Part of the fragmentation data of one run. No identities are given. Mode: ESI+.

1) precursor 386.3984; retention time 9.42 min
Mz 284.333 Int 100 | Mz 300.325 Int 98 | Mz 282.315 Int 87 | Mz 368.386 Int 26 | Mz 285.333 Int 19 | Mz 301.329 Int 17 | Mz 338.379 Int 16 | Mz 283.319 Int 9 | Mz 339.380 Int 7 | Mz 286.340 Int 7

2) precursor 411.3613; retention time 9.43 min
Mz 352.394 Int 100 | Mz 394.442 Int 100 | Mz 121.069 Int 56 | Mz 353.397 Int 31 | Mz 380.384 Int 23 | Mz 395.443 Int 20 | Mz 368.391 Int 16 | Mz 147.085 Int 15 | Mz 369.396 Int 13 | Mz 161.100 Int 12

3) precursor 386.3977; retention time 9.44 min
Mz 284.332 Int 100 | Mz 300.325 Int 83 | Mz 282.316 Int 65 | Mz 283.321 Int 21 | Mz 368.389 Int 21 | Mz 338.377 Int 16 | Mz 301.328 Int 15 | Mz 285.334 Int 14 | Mz 339.374 Int 5 | Mz 240.268 Int 4

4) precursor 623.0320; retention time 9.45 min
Mz 540.006 Int 100 | Mz 623.033 Int 98 | Mz 477.989 Int 35 | Mz 558.017 Int 30 | Mz 393.970 Int 21 | Mz 455.986 Int 20 | Mz 475.993 Int 18 | Mz 415.971 Int 13 | Mz 620.706 Int 13 | Mz 413.975 Int 13

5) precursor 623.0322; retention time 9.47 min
Mz 623.032 Int 100 | Mz 540.007 Int 93 | Mz 477.989 Int 38 | Mz 558.014 Int 32 | Mz 393.970 Int 24 | Mz 475.993 Int 23 | Mz 455.986 Int 22 | Mz 415.972 Int 16 | Mz 413.977 Int 12 | Mz 541.008 Int 11

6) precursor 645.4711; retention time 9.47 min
Mz 333.202 Int 100 | Mz 645.471 Int 71 | Mz 389.230 Int 54 | Mz 519.360 Int 43 | Mz 313.270 Int 39 | Mz 334.204 Int 28 | Mz 407.273 Int 25 | Mz 559.388 Int 21 | Mz 211.064 Int 19 | Mz 390.231 Int 17

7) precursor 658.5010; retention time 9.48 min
Mz 658.502 Int 100 | Mz 546.381 Int 26 | Mz 547.379 Int 13 | Mz 434.251 Int 9 | Mz 322.122 Int 2 | Mz 656.486 Int 2 | Mz 435.249 Int 2 | Mz 548.365 Int 2 | Mz 417.255 Int 2 | Mz 416.243 Int 1

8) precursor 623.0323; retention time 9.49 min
Mz 623.032 Int 100 | Mz 540.006 Int 97 | Mz 477.987 Int 35 | Mz 558.018 Int 33 | Mz 393.971 Int 23 | Mz 475.993 Int 18 | Mz 455.986 Int 17 | Mz 413.975 Int 16 | Mz 415.973 Int 14 | Mz 331.954 Int 14

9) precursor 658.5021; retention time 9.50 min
Mz 658.501 Int 100 | Mz 546.371 Int 33 | Mz 656.487 Int 15 | Mz 434.256 Int 13 | Mz 547.380 Int 12 | Mz 544.362 Int 7 | Mz 432.242 Int 6 | Mz 179.072 Int 6 | Mz 489.310 Int 5 | Mz 113.069 Int 5

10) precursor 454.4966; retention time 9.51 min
Mz 300.325 Int 100 | Mz 301.330 Int 19 | Mz 452.518 Int 13 | Mz 282.314 Int 9

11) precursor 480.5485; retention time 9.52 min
Mz 480.549 Int 100 | Mz 328.359 Int 15 | Mz 256.298 Int 7 | Mz 356.386 Int 5 | Mz 110.067 Int 2 | Mz 135.119 Int 2 | Mz 257.298 Int 2 | Mz 478.522 Int 2 | Mz 228.269 Int 2 | Mz 329.372 Int 2

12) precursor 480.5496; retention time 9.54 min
Mz 480.547 Int 100 | Mz 328.354 Int 16 | Mz 329.359 Int 6 | Mz 256.301 Int 4 | Mz 356.386 Int 4 | Mz 478.531 Int 3 | Mz 228.267 Int 3 | Mz 284.331 Int 2 | Mz 338.382 Int 2 | Mz 310.336 Int 2

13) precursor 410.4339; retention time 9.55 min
Mz 352.395 Int 100 | Mz 394.438 Int 98 | Mz 410.432 Int 39 | Mz 353.397 Int 21 | Mz 395.443 Int 18 | Mz 408.447 Int 8 | Mz 109.106 Int 7 | Mz 119.093 Int 5 | Mz 340.389 Int 5 | Mz 324.328 Int 5

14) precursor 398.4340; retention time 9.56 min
Mz 396.454 Int 100 | Mz 398.432 Int 19 | Mz 310.347 Int 16 | Mz 328.357 Int 13 | Mz 200.234 Int 7 | Mz 311.354 Int 7 | Mz 340.391 Int 6 | Mz 272.292 Int 6 | Mz 282.317 Int 5 | Mz 228.271 Int 5

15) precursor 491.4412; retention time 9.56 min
Mz 491.444 Int 100 | Mz 489.430 Int 32 | Mz 125.096 Int 7 | Mz 135.083 Int 5 | Mz 488.359 Int 5 | Mz 266.067 Int 4 | Mz 277.145 Int 4 | Mz 308.327 Int 3 | Mz 379.793 Int 3 | Mz 167.034 Int 3

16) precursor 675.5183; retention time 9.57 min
Mz 177.090 Int 100 | Mz 337.233 Int 43 | Mz 193.122 Int 25 | Mz 265.176 Int 25 | Mz 178.093 Int 14 | Mz 497.382 Int 12 | Mz 338.238 Int 12 | Mz 425.331 Int 6 | Mz 587.439 Int 4 | Mz 335.223 Int 3

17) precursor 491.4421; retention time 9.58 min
Mz 491.443 Int 100 | Mz 489.429 Int 30 | Mz 489.301 Int 2 | Mz 109.067 Int 2 | Mz 219.880 Int 2 | Mz 247.131 Int 1 | Mz 234.186 Int 1 | Mz 365.204 Int 1 | Mz 489.336 Int 1 | Mz 284.322 Int 1

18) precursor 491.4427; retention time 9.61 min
Mz 491.443 Int 100 | Mz 489.427 Int 22 | Mz 99.086 Int 2 | Mz 489.335 Int 2 | Mz 270.315 Int 2 | Mz 175.146 Int 2 | Mz 488.301 Int 2 | Mz 133.108 Int 2 | Mz 100.118 Int 2 | Mz 290.174 Int 2

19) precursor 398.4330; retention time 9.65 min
Mz 396.453 Int 100 | Mz 396.421 Int 79 | Mz 310.346 Int 34 | Mz 398.430 Int 20 | Mz 328.359 Int 14 | Mz 311.353 Int 11 | Mz 272.293 Int 8 | Mz 228.270 Int 7 | Mz 144.175 Int 7 | Mz 380.423 Int 5

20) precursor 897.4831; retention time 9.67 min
Mz 563.226 Int 100 | Mz 619.288 Int 59 | Mz 675.348 Int 33 | Mz 564.224 Int 27 | Mz 163.113 Int 24 | Mz 620.301 Int 18 | Mz 676.344 Int 18 | Mz 205.122 Int 17 | Mz 415.167 Int 14 | Mz 107.055 Int 13

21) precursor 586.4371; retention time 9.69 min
Mz 474.312 Int 100 | Mz 418.249 Int 48 | Mz 475.316 Int 32 | Mz 530.375 Int 26 | Mz 362.187 Int 20 | Mz 419.253 Int 13 | Mz 531.374 Int 9 | Mz 586.434 Int 7 | Mz 476.322 Int 5 | Mz 306.124 Int 4

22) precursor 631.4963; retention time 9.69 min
Mz 474.312 Int 100 | Mz 530.373 Int 55 | Mz 475.314 Int 31 | Mz 418.252 Int 29 | Mz 586.438 Int 29 | Mz 587.435 Int 15 | Mz 531.378 Int 15 | Mz 476.319 Int 7 | Mz 419.251 Int 3 | Mz 362.192 Int 3

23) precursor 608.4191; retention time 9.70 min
Mz 608.418 Int 100 | Mz 606.656 Int 18 | Mz 296.331 Int 4 | Mz 352.393 Int 3 | Mz 354.405 Int 2 | Mz 285.338 Int 2 | Mz 326.388 Int 2 | Mz 243.206 Int 2 | Mz 137.135 Int 2 | Mz 286.281 Int 2

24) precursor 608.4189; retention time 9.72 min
Mz 606.657 Int 100 | Mz 608.417 Int 91 | Mz 296.327 Int 18 | Mz 352.395 Int 17 | Mz 590.623 Int 15 | Mz 282.314 Int 14 | Mz 606.597 Int 11 | Mz 300.323 Int 10 | Mz 328.334 Int 10 | Mz 286.306 Int 9

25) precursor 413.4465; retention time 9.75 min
Mz 394.441 Int 100 | Mz 353.395 Int 39 | Mz 395.441 Int 30 | Mz 368.389 Int 29 | Mz 369.392 Int 13 | Mz 354.415 Int 6 | Mz 370.393 Int 6 | Mz 411.471 Int 6 | Mz 111.123 Int 5 | Mz 396.451 Int 5

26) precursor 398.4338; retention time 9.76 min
Mz 396.455 Int 100 | Mz 396.420 Int 74 | Mz 310.349 Int 22 | Mz 130.163 Int 20 | Mz 398.435 Int 20 | Mz 341.357 Int 9 | Mz 340.356 Int 9 | Mz 244.262 Int 8 | Mz 328.359 Int 8 | Mz 282.317 Int 7

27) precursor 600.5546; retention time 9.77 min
Mz 282.279 Int 100 | Mz 264.268 Int 55 | Mz 300.289 Int 36 | Mz 582.541 Int 26 | Mz 265.256 Int 18 | Mz 283.286 Int 18 | Mz 270.280 Int 14 | Mz 558.020 Int 12 | Mz 252.263 Int 9 | Mz 352.315 Int 9

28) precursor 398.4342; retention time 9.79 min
Mz 396.454 Int 100 | Mz 310.345 Int 34 | Mz 328.356 Int 12 | Mz 340.354 Int 10 | Mz 398.432 Int 10 | Mz 282.314 Int 8 | Mz 380.421 Int 6 | Mz 130.165 Int 6 | Mz 311.350 Int 5 | Mz 284.330 Int 5

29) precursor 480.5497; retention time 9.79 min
Mz 480.548 Int 100 | Mz 328.358 Int 14 | Mz 478.538 Int 3 | Mz 357.392 Int 3 | Mz 329.362 Int 2 | Mz 310.350 Int 2 | Mz 356.387 Int 2 | Mz 338.374 Int 2 | Mz 228.267 Int 2 | Mz 229.272 Int 2

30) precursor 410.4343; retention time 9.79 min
Mz 394.439 Int 100 | Mz 352.393 Int 75 | Mz 353.396 Int 41 | Mz 410.430 Int 27 | Mz 395.444 Int 21 | Mz 109.069 Int 8 | Mz 338.382 Int 8 | Mz 100.119 Int 7 | Mz 408.414 Int 7 | Mz 408.463 Int 5

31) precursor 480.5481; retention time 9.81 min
Mz 480.551 Int 100 | Mz 328.356 Int 18 | Mz 356.392 Int 4 | Mz 256.296 Int 4 | Mz 284.333 Int 3 | Mz 357.389 Int 3 | Mz 228.266 Int 2 | Mz 235.135 Int 2 | Mz 329.361 Int 2 | Mz 339.386 Int 2

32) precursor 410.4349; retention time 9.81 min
Mz 394.438 Int 100 | Mz 352.393 Int 81 | Mz 410.431 Int 30 | Mz 395.442 Int 20 | Mz 353.396 Int 11 | Mz 109.071 Int 10 | Mz 97.072 Int 9 | Mz 408.439 Int 7 | Mz 159.123 Int 6 | Mz 191.144 Int 5

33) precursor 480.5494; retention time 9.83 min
Mz 480.549 Int 100 | Mz 328.360 Int 23 | Mz 356.388 Int 6 | Mz 256.303 Int 4 | Mz 329.353 Int 4 | Mz 310.346 Int 4 | Mz 257.304 Int 4 | Mz 364.356 Int 2 | Mz 478.527 Int 2 | Mz 284.336 Int 2

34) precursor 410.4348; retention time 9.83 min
Mz 394.441 Int 100 | Mz 352.391 Int 96 | Mz 410.435 Int 40 | Mz 353.397 Int 23 | Mz 395.442 Int 16 | Mz 408.425 Int 8 | Mz 145.106 Int 7 | Mz 248.156 Int 5 | Mz 354.400 Int 5 | Mz 392.221 Int 5

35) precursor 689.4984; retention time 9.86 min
Mz 689.492 Int 100 | Mz 577.367 Int 39 | Mz 686.436 Int 9 | Mz 465.234 Int 8 | Mz 103.063 Int 6 | Mz 578.364 Int 6 | Mz 278.233 Int 5 | Mz 467.253 Int 5 | Mz 335.190 Int 5 | Mz 97.071 Int 4

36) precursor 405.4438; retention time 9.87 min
Mz 111.121 Int 100 | Mz 97.107 Int 46 | Mz 95.088 Int 12 | Mz 98.111 Int 8 | Mz 139.148 Int 7 | Mz 112.127 Int 7 | Mz 403.393 Int 7 | Mz 125.136 Int 6 | Mz 235.133 Int 6 | Mz 219.087 Int 6

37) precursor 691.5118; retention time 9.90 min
Mz 691.511 Int 100 | Mz 689.500 Int 32 | Mz 579.393 Int 27 | Mz 577.374 Int 13 | Mz 580.387 Int 11 | Mz 467.265 Int 8 | Mz 578.366 Int 5 | Mz 465.248 Int 4 | Mz 149.100 Int 3 | Mz 466.244 Int 3

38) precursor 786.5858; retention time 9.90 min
Mz 786.586 Int 100 | Mz 184.076 Int 81 | Mz 784.566 Int 20 | Mz 674.456 Int 15 | Mz 309.162 Int 8 | Mz 675.454 Int 6 | Mz 219.175 Int 5 | Mz 323.144 Int 5 | Mz 551.347 Int 5 | Mz 235.142 Int 5

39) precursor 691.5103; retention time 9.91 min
Mz 691.511 Int 100 | Mz 689.495 Int 45 | Mz 579.388 Int 24 | Mz 577.373 Int 16 | Mz 467.259 Int 6 | Mz 465.247 Int 4 | Mz 580.394 Int 4 | Mz 578.373 Int 4 | Mz 635.444 Int 3 | Mz 468.261 Int 3

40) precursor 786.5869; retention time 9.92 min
Mz 786.584 Int 100 | Mz 184.075 Int 78 | Mz 784.573 Int 21 | Mz 674.454 Int 12 | Mz 672.445 Int 8 | Mz 562.336 Int 6 | Mz 675.463 Int 5 | Mz 511.352 Int 5 | Mz 124.090 Int 5 | Mz 219.137 Int 5

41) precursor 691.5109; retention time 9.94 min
Mz 691.512 Int 100 | Mz 689.500 Int 66 | Mz 579.388 Int 24 | Mz 577.369 Int 22 | Mz 578.377 Int 7 | Mz 688.453 Int 7 | Mz 465.253 Int 6 | Mz 580.379 Int 6 | Mz 579.344 Int 4 | Mz 581.385 Int 4

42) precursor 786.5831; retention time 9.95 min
Mz 184.076 Int 100 | Mz 786.591 Int 94 | Mz 784.564 Int 30 | Mz 675.457 Int 14 | Mz 783.586 Int 13 | Mz 124.091 Int 10 | Mz 191.142 Int 10 | Mz 674.456 Int 10 | Mz 125.009 Int 7 | Mz 607.402 Int 7

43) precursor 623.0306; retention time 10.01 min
Mz 623.030 Int 100 | Mz 540.006 Int 98 | Mz 477.988 Int 49 | Mz 558.018 Int 41 | Mz 393.972 Int 40 | Mz 620.706 Int 34 | Mz 475.989 Int 23 | Mz 455.985 Int 20 | Mz 331.952 Int 12 | Mz 351.962 Int 10

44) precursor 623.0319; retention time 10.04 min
Mz 540.009 Int 100 | Mz 623.033 Int 98 | Mz 477.988 Int 60 | Mz 620.707 Int 43 | Mz 558.016 Int 34 | Mz 475.993 Int 31 | Mz 455.986 Int 26 | Mz 393.970 Int 25 | Mz 541.008 Int 18 | Mz 413.977 Int 18

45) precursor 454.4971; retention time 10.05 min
Mz 300.325 Int 100 | Mz 301.329 Int 18 | Mz 452.517 Int 14 | Mz 282.315 Int 5

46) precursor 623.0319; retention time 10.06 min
Mz 540.006 Int 100 | Mz 623.035 Int 94 | Mz 477.986 Int 44 | Mz 620.703 Int 32 | Mz 558.018 Int 29 | Mz 455.988 Int 25 | Mz 393.969 Int 20 | Mz 475.991 Int 17 | Mz 413.979 Int 15 | Mz 289.944 Int 13

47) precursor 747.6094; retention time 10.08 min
Mz 747.610 Int 100 | Mz 745.586 Int 4 | Mz 745.526 Int 4 | Mz 492.268 Int 2 | Mz 240.201 Int 2 | Mz 377.321 Int 2 | Mz 563.512 Int 2 | Mz 101.076 Int 2 | Mz 221.121 Int 2 | Mz 491.378 Int 1

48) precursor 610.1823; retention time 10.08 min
Mz 355.069 Int 100 | Mz 285.009 Int 61 | Mz 299.063 Int 60 | Mz 239.098 Int 53 | Mz 608.666 Int 52 | Mz 356.066 Int 41 | Mz 167.056 Int 30 | Mz 418.996 Int 25 | Mz 240.099 Int 21 | Mz 357.068 Int 19

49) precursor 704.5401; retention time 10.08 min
Mz 286.146 Int 100 | Mz 322.165 Int 98 | Mz 304.153 Int 77 | Mz 563.502 Int 50 | Mz 434.285 Int 46 | Mz 190.124 Int 42 | Mz 350.157 Int 32 | Mz 704.534 Int 31 | Mz 462.285 Int 30 | Mz 245.117 Int 27

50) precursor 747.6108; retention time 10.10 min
Mz 747.609 Int 100 | Mz 745.584 Int 5 | Mz 563.505 Int 2 | Mz 181.103 Int 2 | Mz 435.326 Int 2 | Mz 489.354 Int 2 | Mz 745.512 Int 2 | Mz 263.203 Int 2 | Mz 313.208 Int 2 | Mz 492.243 Int 2

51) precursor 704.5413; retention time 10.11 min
Mz 322.165 Int 100 | Mz 286.144 Int 71 | Mz 304.154 Int 53 | Mz 350.159 Int 43 | Mz 434.290 Int 30 | Mz 190.126 Int 29 | Mz 462.281 Int 29 | Mz 563.501 Int 28 | Mz 323.164 Int 23 | Mz 245.121 Int 16

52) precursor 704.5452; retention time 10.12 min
Mz 322.165 Int 100 | Mz 304.156 Int 70 | Mz 286.143 Int 65 | Mz 350.161 Int 61 | Mz 434.288 Int 41 | Mz 462.287 Int 30 | Mz 190.126 Int 30 | Mz 245.117 Int 29 | Mz 563.508 Int 19 | Mz 323.173 Int 14

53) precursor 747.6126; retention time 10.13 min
Mz 747.610 Int 100 | Mz 433.298 Int 16 | Mz 745.603 Int 9 | Mz 434.307 Int 9 | Mz 657.438 Int 5 | Mz 630.489 Int 4 | Mz 237.165 Int 4 | Mz 660.463 Int 4 | Mz 432.300 Int 4 | Mz 563.489 Int 3

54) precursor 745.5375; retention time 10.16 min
Mz 433.307 Int 100 | Mz 657.448 Int 34 | Mz 434.312 Int 32 | Mz 335.220 Int 16 | Mz 658.453 Int 12 | Mz 745.539 Int 10 | Mz 492.316 Int 8 | Mz 247.131 Int 7 | Mz 505.325 Int 5 | Mz 435.311 Int 5

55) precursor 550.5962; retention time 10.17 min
Mz 296.333 Int 100 | Mz 267.267 Int 57 | Mz 300.320 Int 24 | Mz 268.269 Int 22 | Mz 548.570 Int 22 | Mz 534.603 Int 14 | Mz 268.299 Int 13 | Mz 548.621 Int 13 | Mz 138.072 Int 12 | Mz 139.114 Int 11

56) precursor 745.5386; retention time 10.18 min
Mz 433.306 Int 100 | Mz 657.450 Int 22 | Mz 434.309 Int 22 | Mz 492.319 Int 17 | Mz 335.219 Int 13 | Mz 658.450 Int 9 | Mz 505.327 Int 9 | Mz 493.324 Int 6 | Mz 745.532 Int 6 | Mz 616.446 Int 6

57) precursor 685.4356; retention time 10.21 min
Mz 685.435 Int 100

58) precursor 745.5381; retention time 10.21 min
Mz 433.304 Int 100 | Mz 616.444 Int 32 | Mz 505.330 Int 30 | Mz 434.309 Int 27 | Mz 685.436 Int 17 | Mz 617.445 Int 17 | Mz 492.321 Int 12 | Mz 657.447 Int 12 | Mz 335.218 Int 11 | Mz 491.309 Int 11

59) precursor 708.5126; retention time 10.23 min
Mz 551.328 Int 100 | Mz 495.265 Int 89 | Mz 607.391 Int 76 | Mz 663.454 Int 39 | Mz 552.332 Int 34 | Mz 608.395 Int 30 | Mz 496.269 Int 26 | Mz 664.458 Int 21 | Mz 439.203 Int 16 | Mz 553.334 Int 6

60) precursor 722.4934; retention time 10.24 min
Mz 685.436 Int 100 | Mz 495.266 Int 63 | Mz 551.328 Int 56 | Mz 607.391 Int 45 | Mz 552.332 Int 24 | Mz 663.456 Int 23 | Mz 496.268 Int 20 | Mz 608.394 Int 16 | Mz 439.203 Int 12 | Mz 664.458 Int 10

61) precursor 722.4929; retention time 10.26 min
Mz 685.437 Int 100 | Mz 495.266 Int 64 | Mz 551.328 Int 61 | Mz 607.392 Int 49 | Mz 663.453 Int 24 | Mz 552.334 Int 23 | Mz 496.268 Int 20 | Mz 608.394 Int 18 | Mz 439.203 Int 13 | Mz 664.455 Int 11

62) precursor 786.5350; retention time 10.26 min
Mz 124.091 Int 100 | Mz 551.324 Int 28 | Mz 495.265 Int 28 | Mz 607.387 Int 23 | Mz 125.089 Int 20 | Mz 123.096 Int 14 | Mz 663.456 Int 13 | Mz 552.331 Int 9 | Mz 608.394 Int 9 | Mz 496.272 Int 5

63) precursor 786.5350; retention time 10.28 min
Mz 124.091 Int 100 | Mz 125.087 Int 18 | Mz 551.328 Int 15 | Mz 495.263 Int 13 | Mz 607.390 Int 12 | Mz 123.094 Int 8 | Mz 184.078 Int 8 | Mz 608.397 Int 6 | Mz 496.270 Int 6 | Mz 663.454 Int 5

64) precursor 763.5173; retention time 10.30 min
Mz 101.077 Int 100 | Mz 102.133 Int 23 | Mz 98.078 Int 13 | Mz 184.069 Int 7 | Mz 551.323 Int 5 | Mz 102.079 Int 4 | Mz 103.138 Int 4 | Mz 607.395 Int 4 | Mz 101.048 Int 3

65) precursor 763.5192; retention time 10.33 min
Mz 101.077 Int 100 | Mz 102.132 Int 34 | Mz 98.076 Int 13 | Mz 97.081 Int 9 | Mz 102.076 Int 9 | Mz 103.137 Int 5 | Mz 761.550 Int 5 | Mz 552.328 Int 4 | Mz 495.290 Int 4 | Mz 184.079 Int 3

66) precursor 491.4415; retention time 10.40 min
Mz 491.445 Int 100 | Mz 489.307 Int 13 | Mz 284.331 Int 8 | Mz 205.114 Int 8 | Mz 98.032 Int 8 | Mz 280.882 Int 7 | Mz 298.319 Int 7 | Mz 489.361 Int 7 | Mz 375.320 Int 6 | Mz 286.306 Int 6

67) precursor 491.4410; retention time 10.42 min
Mz 491.444 Int 100 | Mz 489.315 Int 11 | Mz 381.795 Int 8 | Mz 242.294 Int 7 | Mz 318.795 Int 7 | Mz 275.058 Int 6 | Mz 140.148 Int 6 | Mz 291.194 Int 6 | Mz 239.245 Int 5 | Mz 182.997 Int 5

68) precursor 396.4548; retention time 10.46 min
Mz 396.455 Int 100 | Mz 328.357 Int 9 | Mz 144.180 Int 6 | Mz 228.271 Int 5 | Mz 282.312 Int 4 | Mz 310.331 Int 3 | Mz 321.188 Int 3 | Mz 394.400 Int 2 | Mz 279.215 Int 2 | Mz 173.131 Int 2

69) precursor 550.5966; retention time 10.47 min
Mz 296.332 Int 100 | Mz 267.265 Int 30 | Mz 298.349 Int 23 | Mz 297.330 Int 18 | Mz 534.601 Int 18 | Mz 298.321 Int 17 | Mz 534.563 Int 13 | Mz 535.604 Int 12 | Mz 323.323 Int 11 | Mz 282.321 Int 11

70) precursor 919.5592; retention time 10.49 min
Mz 578.288 Int 100 | Mz 919.565 Int 88 | Mz 622.280 Int 48 | Mz 901.560 Int 39 | Mz 591.263 Int 28 | Mz 623.294 Int 27 | Mz 579.292 Int 25 | Mz 506.272 Int 25 | Mz 477.267 Int 23 | Mz 563.259 Int 23

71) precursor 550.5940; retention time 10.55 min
Mz 296.330 Int 100 | Mz 267.271 Int 45 | Mz 298.346 Int 28 | Mz 534.601 Int 17 | Mz 284.336 Int 12 | Mz 356.386 Int 12 | Mz 548.568 Int 10 | Mz 300.332 Int 9 | Mz 535.611 Int 8 | Mz 298.313 Int 8

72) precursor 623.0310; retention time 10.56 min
Mz 623.028 Int 100 | Mz 540.003 Int 78 | Mz 620.707 Int 48 | Mz 477.991 Int 45 | Mz 413.975 Int 33 | Mz 558.022 Int 23 | Mz 393.962 Int 22 | Mz 455.991 Int 22 | Mz 415.972 Int 19 | Mz 475.993 Int 18

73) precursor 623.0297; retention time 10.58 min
Mz 623.039 Int 100 | Mz 540.003 Int 93 | Mz 558.024 Int 50 | Mz 475.995 Int 48 | Mz 620.699 Int 40 | Mz 393.967 Int 36 | Mz 477.989 Int 33 | Mz 541.007 Int 17 | Mz 455.983 Int 17 | Mz 413.977 Int 16

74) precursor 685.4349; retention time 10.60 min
Mz 685.438 Int 100 | Mz 615.500 Int 47 | Mz 616.496 Int 13 | Mz 337.281 Int 5 | Mz 359.248 Int 5 | Mz 314.277 Int 4 | Mz 683.258 Int 4 | Mz 239.122 Int 4 | Mz 287.089 Int 4 | Mz 255.118 Int 3

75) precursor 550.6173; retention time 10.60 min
Mz 550.615 Int 100 | Mz 296.329 Int 44 | Mz 534.595 Int 10 | Mz 267.272 Int 7 | Mz 298.353 Int 6 | Mz 300.320 Int 5 | Mz 284.333 Int 4 | Mz 264.269 Int 4 | Mz 297.330 Int 4 | Mz 282.264 Int 4

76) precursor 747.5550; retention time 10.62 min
Mz 433.304 Int 100 | Mz 747.554 Int 40 | Mz 434.308 Int 28 | Mz 617.420 Int 21 | Mz 492.317 Int 20 | Mz 505.329 Int 16 | Mz 493.324 Int 15 | Mz 576.410 Int 11 | Mz 618.424 Int 10 | Mz 524.304 Int 10

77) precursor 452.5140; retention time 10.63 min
Mz 452.515 Int 100 | Mz 300.328 Int 23 | Mz 434.469 Int 8 | Mz 450.495 Int 5 | Mz 228.231 Int 5 | Mz 357.381 Int 4 | Mz 282.318 Int 4 | Mz 200.197 Int 4 | Mz 338.373 Int 4 | Mz 301.337 Int 3

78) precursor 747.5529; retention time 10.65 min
Mz 433.307 Int 100 | Mz 617.415 Int 77 | Mz 747.562 Int 34 | Mz 434.309 Int 32 | Mz 618.426 Int 27 | Mz 492.323 Int 16 | Mz 207.103 Int 10 | Mz 619.419 Int 9 | Mz 745.583 Int 9 | Mz 435.311 Int 8

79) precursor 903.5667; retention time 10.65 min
Mz 520.244 Int 100 | Mz 903.566 Int 92 | Mz 606.285 Int 88 | Mz 521.247 Int 41 | Mz 607.286 Int 34 | Mz 492.251 Int 28 | Mz 460.227 Int 24 | Mz 886.554 Int 23 | Mz 519.237 Int 21 | Mz 548.277 Int 18

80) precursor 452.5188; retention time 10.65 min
Mz 452.517 Int 100 | Mz 300.322 Int 12 | Mz 282.313 Int 10 | Mz 200.235 Int 5 | Mz 450.502 Int 5 | Mz 268.296 Int 4 | Mz 284.328 Int 4 | Mz 352.386 Int 3 | Mz 434.487 Int 3 | Mz 450.458 Int 3

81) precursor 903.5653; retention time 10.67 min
Mz 903.564 Int 100 | Mz 606.282 Int 94 | Mz 520.245 Int 91 | Mz 607.287 Int 42 | Mz 521.249 Int 30 | Mz 519.237 Int 27 | Mz 886.558 Int 25 | Mz 492.250 Int 20 | Mz 460.224 Int 20 | Mz 548.277 Int 19

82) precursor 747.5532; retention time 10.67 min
Mz 433.305 Int 100 | Mz 617.417 Int 44 | Mz 434.310 Int 32 | Mz 618.419 Int 24 | Mz 747.552 Int 20 | Mz 435.314 Int 9 | Mz 261.109 Int 8 | Mz 207.100 Int 8 | Mz 505.326 Int 7 | Mz 745.561 Int 6

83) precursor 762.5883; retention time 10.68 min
Mz 762.580 Int 100 | Mz 650.458 Int 30 | Mz 651.464 Int 27 | Mz 184.070 Int 27 | Mz 306.132 Int 14 | Mz 380.214 Int 10 | Mz 420.273 Int 10 | Mz 274.191 Int 10 | Mz 395.239 Int 10 | Mz 207.097 Int 9

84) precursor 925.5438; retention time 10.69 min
Mz 628.262 Int 100 | Mz 925.549 Int 97 | Mz 542.226 Int 94 | Mz 627.258 Int 67 | Mz 629.264 Int 51 | Mz 907.535 Int 48 | Mz 597.242 Int 44 | Mz 908.535 Int 35 | Mz 527.204 Int 31 | Mz 551.237 Int 24

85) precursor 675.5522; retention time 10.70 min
Mz 675.551 Int 100 | Mz 660.702 Int 3 | Mz 132.098 Int 3 | Mz 224.092 Int 3 | Mz 209.115 Int 3 | Mz 251.122 Int 3 | Mz 194.163 Int 3 | Mz 564.451 Int 2 | Mz 142.942 Int 2 | Mz 224.121 Int 2

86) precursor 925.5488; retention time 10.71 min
Mz 628.262 Int 100 | Mz 925.545 Int 96 | Mz 542.229 Int 91 | Mz 627.254 Int 58 | Mz 907.540 Int 52 | Mz 908.544 Int 40 | Mz 527.208 Int 39 | Mz 597.250 Int 31 | Mz 629.273 Int 27 | Mz 555.239 Int 26

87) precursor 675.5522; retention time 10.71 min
Mz 675.553 Int 100 | Mz 155.111 Int 4 | Mz 122.108 Int 4 | Mz 192.106 Int 3 | Mz 269.191 Int 3 | Mz 397.388 Int 3 | Mz 274.122 Int 3

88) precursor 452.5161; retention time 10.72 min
Mz 452.517 Int 100 | Mz 300.325 Int 21 | Mz 284.330 Int 7 | Mz 450.468 Int 4 | Mz 282.314 Int 4 | Mz 200.229 Int 4 | Mz 285.321 Int 3 | Mz 228.265 Int 3 | Mz 366.354 Int 3 | Mz 169.050 Int 3

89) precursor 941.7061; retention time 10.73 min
Mz 853.614 Int 100 | Mz 835.608 Int 56 | Mz 854.618 Int 50 | Mz 765.530 Int 44 | Mz 335.218 Int 43 | Mz 836.615 Int 29 | Mz 317.204 Int 26 | Mz 701.496 Int 26 | Mz 766.537 Int 24 | Mz 923.696 Int 23

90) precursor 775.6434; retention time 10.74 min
Mz 775.649 Int 100 | Mz 184.073 Int 7 | Mz 195.106 Int 6 | Mz 773.446 Int 4 | Mz 772.591 Int 3 | Mz 431.265 Int 3 | Mz 643.507 Int 3 | Mz 393.324 Int 3 | Mz 644.479 Int 3 | Mz 191.073 Int 3

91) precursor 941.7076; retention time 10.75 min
Mz 853.615 Int 100 | Mz 836.610 Int 62 | Mz 854.628 Int 59 | Mz 701.496 Int 56 | Mz 835.615 Int 49 | Mz 461.363 Int 42 | Mz 335.216 Int 37 | Mz 741.533 Int 36 | Mz 765.525 Int 35 | Mz 723.519 Int 32

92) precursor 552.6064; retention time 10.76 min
Mz 550.614 Int 100 | Mz 552.605 Int 97 | Mz 296.330 Int 43 | Mz 298.350 Int 17 | Mz 267.265 Int 15 | Mz 297.336 Int 11 | Mz 284.330 Int 10 | Mz 534.591 Int 6 | Mz 285.343 Int 5 | Mz 300.326 Int 5

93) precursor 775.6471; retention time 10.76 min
Mz 775.644 Int 100 | Mz 355.072 Int 7 | Mz 772.631 Int 6 | Mz 519.371 Int 6 | Mz 666.450 Int 5 | Mz 225.042 Int 5 | Mz 433.309 Int 5 | Mz 773.591 Int 5 | Mz 427.218 Int 5 | Mz 730.574 Int 5

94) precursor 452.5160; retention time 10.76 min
Mz 452.519 Int 100 | Mz 300.326 Int 24 | Mz 282.316 Int 7 | Mz 284.329 Int 4 | Mz 144.177 Int 3 | Mz 151.996 Int 3 | Mz 181.088 Int 3 | Mz 324.322 Int 2 | Mz 338.395 Int 2 | Mz 171.086 Int 2

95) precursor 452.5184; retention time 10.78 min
Mz 452.515 Int 100 | Mz 300.323 Int 14 | Mz 282.315 Int 10 | Mz 284.332 Int 8 | Mz 283.315 Int 5 | Mz 200.234 Int 5 | Mz 138.076 Int 4 | Mz 450.498 Int 4 | Mz 117.985 Int 3 | Mz 163.135 Int 3

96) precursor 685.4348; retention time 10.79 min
Mz 685.433 Int 100 | Mz 359.024 Int 7 | Mz 443.228 Int 6 | Mz 159.130 Int 5 | Mz 225.040 Int 5 | Mz 325.183 Int 5 | Mz 252.190 Int 5 | Mz 683.310 Int 5 | Mz 351.177 Int 5 | Mz 149.093 Int 5

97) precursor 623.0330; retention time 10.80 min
Mz 540.004 Int 100 | Mz 623.035 Int 97 | Mz 620.704 Int 81 | Mz 477.987 Int 33 | Mz 558.013 Int 30 | Mz 393.967 Int 30 | Mz 475.992 Int 29 | Mz 455.989 Int 27 | Mz 541.003 Int 20 | Mz 413.985 Int 16

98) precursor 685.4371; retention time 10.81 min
Mz 685.438 Int 100 | Mz 683.639 Int 17 | Mz 189.131 Int 8 | Mz 239.110 Int 8 | Mz 120.970 Int 7 | Mz 226.046 Int 7 | Mz 195.094 Int 7 | Mz 145.103 Int 7 | Mz 159.086 Int 7 | Mz 321.127 Int 7

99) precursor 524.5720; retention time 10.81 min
Mz 522.594 Int 100 | Mz 524.573 Int 66 | Mz 268.299 Int 44 | Mz 296.334 Int 34 | Mz 269.299 Int 23 | Mz 354.373 Int 17 | Mz 370.370 Int 15 | Mz 270.279 Int 14 | Mz 372.372 Int 11 | Mz 352.348 Int 11

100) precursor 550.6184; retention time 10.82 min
Mz 550.626 Int 100 | Mz 296.330 Int 25 | Mz 267.267 Int 9 | Mz 284.330 Int 9 | Mz 297.331 Int 6 | Mz 298.345 Int 4 | Mz 534.597 Int 4 | Mz 298.306 Int 3 | Mz 268.276 Int 3 | Mz 300.333 Int 2

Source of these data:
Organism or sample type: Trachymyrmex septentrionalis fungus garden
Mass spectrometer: maXis
This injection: material: fungus garden; treatment: Trichoderma sp. JKS1884; extract: dichloromethane:methanol 2:1; time: day 4
Dataset: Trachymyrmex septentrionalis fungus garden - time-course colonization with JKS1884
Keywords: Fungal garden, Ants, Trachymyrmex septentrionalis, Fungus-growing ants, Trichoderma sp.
